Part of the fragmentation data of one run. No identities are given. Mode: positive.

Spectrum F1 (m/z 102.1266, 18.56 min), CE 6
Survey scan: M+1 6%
"peak_mz","Relative intensity"
"101.1041","6"
"102.1265","1000"

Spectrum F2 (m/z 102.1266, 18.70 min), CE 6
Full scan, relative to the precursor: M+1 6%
"peak_mz","Relative intensity"
"100.0816","8"
"100.1104","8"
"102.1266","1000"

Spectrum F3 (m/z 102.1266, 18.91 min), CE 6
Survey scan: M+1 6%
"peak_mz","Relative intensity"
"100.0737","5"
"102.1267","1000"

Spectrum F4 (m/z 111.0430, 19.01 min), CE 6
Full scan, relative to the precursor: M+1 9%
"peak_mz","Relative intensity"
"101.0026","17"
"103.0285","16"
"106.0275","50"
"107.0716","27"
"108.0506","39"
"108.0668","54"
"108.0793","301"
"109.0507","108"
"109.0830","89"
"111.0426","1000"

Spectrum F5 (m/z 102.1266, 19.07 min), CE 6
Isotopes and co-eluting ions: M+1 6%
"peak_mz","Relative intensity"
"100.0735","13"
"102.1265","1000"

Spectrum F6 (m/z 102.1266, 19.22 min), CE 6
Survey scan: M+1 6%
"peak_mz","Relative intensity"
"101.1041","11"
"102.0932","12"
"102.1265","1000"

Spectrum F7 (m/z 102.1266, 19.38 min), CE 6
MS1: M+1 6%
"peak_mz","Relative intensity"
"100.0738","15"
"102.1265","1000"

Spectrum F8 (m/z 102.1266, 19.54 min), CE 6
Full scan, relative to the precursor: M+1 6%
"peak_mz","Relative intensity"
"100.0747","7"
"102.1265","1000"

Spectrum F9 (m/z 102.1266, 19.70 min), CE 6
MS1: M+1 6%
"peak_mz","Relative intensity"
"100.0737","8"
"100.0823","21"
"100.1102","7"
"102.1265","1000"

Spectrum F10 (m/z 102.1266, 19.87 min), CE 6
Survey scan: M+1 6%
"peak_mz","Relative intensity"
"100.0205","14"
"102.1266","1000"

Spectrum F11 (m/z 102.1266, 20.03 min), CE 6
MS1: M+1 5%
"peak_mz","Relative intensity"
"100.1096","11"
"102.1264","1000"

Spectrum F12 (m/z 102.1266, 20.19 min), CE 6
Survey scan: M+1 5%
"peak_mz","Relative intensity"
"102.1264","1000"

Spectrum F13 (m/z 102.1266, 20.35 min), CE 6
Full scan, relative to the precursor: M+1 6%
"peak_mz","Relative intensity"
"100.0742","15"
"102.1266","1000"

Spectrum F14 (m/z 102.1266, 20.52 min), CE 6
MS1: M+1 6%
"peak_mz","Relative intensity"
"100.0841","10"
"102.1265","1000"

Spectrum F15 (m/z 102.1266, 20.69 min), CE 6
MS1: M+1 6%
"peak_mz","Relative intensity"
"100.0734","12"
"102.1265","1000"

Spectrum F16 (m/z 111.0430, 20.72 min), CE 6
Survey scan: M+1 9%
"peak_mz","Relative intensity"
"103.0520","16"
"107.0130","18"
"107.0584","26"
"108.0555","23"
"108.0798","355"
"109.0510","130"
"109.0831","31"
"109.0983","19"
"111.0430","1000"

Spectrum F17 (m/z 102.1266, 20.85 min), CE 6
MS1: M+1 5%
"peak_mz","Relative intensity"
"101.1082","5"
"102.0342","9"
"102.0908","12"
"102.1267","1000"

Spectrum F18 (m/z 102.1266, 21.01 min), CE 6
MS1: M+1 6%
"peak_mz","Relative intensity"
"102.1265","1000"

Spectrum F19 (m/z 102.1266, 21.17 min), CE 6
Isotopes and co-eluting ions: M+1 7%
"peak_mz","Relative intensity"
"101.0690","7"
"101.1047","20"
"102.1266","1000"

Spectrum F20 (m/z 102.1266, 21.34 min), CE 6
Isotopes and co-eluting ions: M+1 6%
"peak_mz","Relative intensity"
"100.0762","12"
"102.1267","1000"

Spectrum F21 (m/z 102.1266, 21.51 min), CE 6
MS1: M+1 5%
"peak_mz","Relative intensity"
"100.1086","6"
"102.1265","1000"

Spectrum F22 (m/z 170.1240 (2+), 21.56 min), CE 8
"peak_mz","Relative intensity"
"110.0678","112"
"111.0425","127"
"112.0750","511"
"114.0895","367"
"118.0389","178"
"119.0145","112"
"119.0470","125"
"124.0860","426"
"129.1009","130"
"135.0092","312"
"140.5871","550"
"141.0885","125"
"146.5872","126"
"156.1122","143"
"158.0612","513"
"159.0455","1000"
"165.1114","209"
"166.0963","257"
"166.1184","147"
"167.0794","149"
"167.1532","126"
"168.0748","212"
"170.1244","723"
"172.1103","193"
"172.1497","183"
"173.0761","378"
"175.0904","366"
"177.0565","274"
"177.1364","963"
"178.0727","112"
"178.1207","251"
"178.1374","193"
"179.0830","255"
"180.0790","550"
"181.0813","116"
"181.0967","115"

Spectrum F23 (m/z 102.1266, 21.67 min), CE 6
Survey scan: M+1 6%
"peak_mz","Relative intensity"
"100.0858","6"
"100.1093","19"
"102.1265","1000"

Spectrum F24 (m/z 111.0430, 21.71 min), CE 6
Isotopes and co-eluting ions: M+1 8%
"peak_mz","Relative intensity"
"103.0537","16"
"105.0684","16"
"107.0585","55"
"108.0452","28"
"108.0798","339"
"109.0505","111"
"109.0785","85"
"111.0427","1000"

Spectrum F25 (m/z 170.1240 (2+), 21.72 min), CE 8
"peak_mz","Relative intensity"
"104.0603","82"
"110.0340","79"
"111.0424","175"
"112.0746","365"
"114.0902","329"
"118.0400","107"
"124.0854","141"
"129.0341","80"
"135.0085","217"
"140.5868","484"
"141.0882","129"
"158.0613","377"
"159.0455","941"
"165.1113","80"
"166.0972","254"
"167.1532","130"
"168.0747","272"
"168.1100","120"
"170.1243","1000"
"173.0762","291"
"175.0888","261"
"175.1062","113"
"176.1241","137"
"177.0561","89"
"177.1362","873"
"178.0745","169"
"178.1203","237"
"178.1384","219"
"178.1577","70"
"179.0829","125"
"180.0789","708"
"181.0826","99"
"181.1303","113"
"181.1679","87"
"281.1738","114"
"282.1817","94"

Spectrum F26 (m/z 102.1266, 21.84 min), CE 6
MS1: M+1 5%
"peak_mz","Relative intensity"
"100.0743","13"
"102.1266","1000"

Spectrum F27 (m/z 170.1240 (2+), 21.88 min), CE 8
"peak_mz","Relative intensity"
"111.0424","259"
"112.0739","343"
"114.0894","459"
"118.0398","274"
"119.0481","162"
"124.0853","196"
"135.0093","169"
"140.5871","513"
"141.0884","119"
"146.5848","161"
"158.0621","518"
"159.0457","495"
"165.1112","311"
"166.0942","432"
"167.0781","100"
"167.1175","125"
"168.0746","197"
"170.1243","748"
"172.1071","155"
"172.1502","130"
"173.0745","512"
"174.1834","115"
"175.0891","300"
"176.1232","293"
"176.1418","118"
"177.1366","1000"
"178.0746","161"
"178.1210","300"
"178.1384","142"
"179.0836","220"
"179.1175","175"
"180.0794","771"
"181.0826","115"
"181.0932","125"
"181.1694","129"
"183.1316","160"

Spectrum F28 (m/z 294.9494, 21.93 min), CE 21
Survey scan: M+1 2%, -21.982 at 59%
"peak_mz","Relative intensity"
"100.1095","55"
"102.0900","48"
"104.0700","42"
"107.0562","56"
"126.1268","47"
"135.1132","62"
"137.0935","107"
"138.0549","41"
"142.1204","83"
"157.0950","61"
"160.1323","249"
"170.1118","59"
"178.1392","49"
"182.0916","51"
"196.9628","152"
"221.0191","174"
"223.9743","1000"
"235.0589","87"
"236.1005","42"
"236.1160","60"
"250.9847","197"
"251.0789","54"
"262.1208","45"
"267.1335","74"
"280.1182","53"
"284.1943","48"
"288.0367","43"
"288.2700","75"
"289.1179","40"
"291.1333","52"
"292.2249","40"
"293.1533","65"

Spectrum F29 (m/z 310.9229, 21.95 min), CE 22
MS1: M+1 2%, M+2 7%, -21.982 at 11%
"peak_mz","Relative intensity"
"196.9634","121"
"223.9748","1000"
"250.9858","162"

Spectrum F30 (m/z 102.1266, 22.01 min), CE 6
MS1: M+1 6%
"peak_mz","Relative intensity"
"100.0743","7"
"102.1266","1000"

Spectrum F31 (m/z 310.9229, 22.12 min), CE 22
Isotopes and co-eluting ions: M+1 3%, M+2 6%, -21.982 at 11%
"peak_mz","Relative intensity"
"100.1101","41"
"196.9636","72"
"223.9747","1000"
"250.9859","138"

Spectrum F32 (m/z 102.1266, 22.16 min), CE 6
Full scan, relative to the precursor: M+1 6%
"peak_mz","Relative intensity"
"101.0775","11"
"102.1265","1000"

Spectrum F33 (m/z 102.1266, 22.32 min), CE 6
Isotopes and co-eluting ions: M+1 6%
"peak_mz","Relative intensity"
"100.1087","8"
"102.1266","1000"

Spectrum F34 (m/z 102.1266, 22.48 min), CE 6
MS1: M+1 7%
"peak_mz","Relative intensity"
"100.1086","8"
"102.1266","1000"

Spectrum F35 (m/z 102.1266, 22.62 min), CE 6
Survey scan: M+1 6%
"peak_mz","Relative intensity"
"100.0812","8"
"102.1267","1000"

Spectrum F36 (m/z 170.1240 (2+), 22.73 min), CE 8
"peak_mz","Relative intensity"
"111.0427","318"
"112.0742","269"
"113.0770","67"
"114.0899","764"
"124.0860","116"
"129.1004","104"
"135.0083","118"
"140.5861","333"
"141.0905","77"
"147.5945","187"
"148.0853","92"
"158.0614","492"
"159.0460","142"
"165.1113","102"
"166.0963","260"
"167.1536","76"
"170.1234","617"
"172.1030","85"
"172.1506","128"
"172.1669","68"
"173.0766","240"
"174.1235","73"
"175.0894","199"
"175.1054","110"
"176.1238","126"
"177.0578","69"
"177.1368","339"
"178.0744","97"
"178.1217","99"
"179.0823","101"
"180.0784","1000"
"181.0813","166"
"181.1341","84"
"182.0936","89"
"222.1004","73"
"281.1734","126"

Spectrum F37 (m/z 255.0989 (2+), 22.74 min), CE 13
"peak_mz","Relative intensity"
"102.0908","126"
"107.0586","134"
"114.1262","196"
"124.0854","905"
"135.0081","112"
"136.0593","82"
"196.9626","87"
"208.5700","324"
"209.0728","136"
"209.5679","136"
"221.0192","636"
"223.9742","804"
"248.0687","84"
"249.0740","944"
"249.1575","113"
"250.0758","162"
"250.9851","150"
"251.0699","102"
"251.1148","335"
"251.2458","85"
"252.1090","111"
"252.1600","282"
"255.0989","653"
"256.6006","190"
"257.1981","164"
"258.2714","82"
"260.2357","278"
"261.1281","340"
"262.0690","429"
"263.0723","98"
"263.1029","1000"
"264.1056","112"
"265.1212","208"
"266.1319","87"
"268.1177","103"
"325.0958","133"

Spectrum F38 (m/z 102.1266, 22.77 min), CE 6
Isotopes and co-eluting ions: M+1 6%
"peak_mz","Relative intensity"
"100.0747","16"
"102.1266","1000"

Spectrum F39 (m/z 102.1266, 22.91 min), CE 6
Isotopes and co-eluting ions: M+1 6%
"peak_mz","Relative intensity"
"100.0733","10"
"100.1086","6"
"102.1267","1000"

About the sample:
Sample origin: Homo sapiens
Instrument: Agilent 6550 QTOF
Sample: clinical group: unexplained infertility; method: HILIC positive mode; material: follicular fluid; sample source: Follicular fluid; fertility status: UI
Dataset: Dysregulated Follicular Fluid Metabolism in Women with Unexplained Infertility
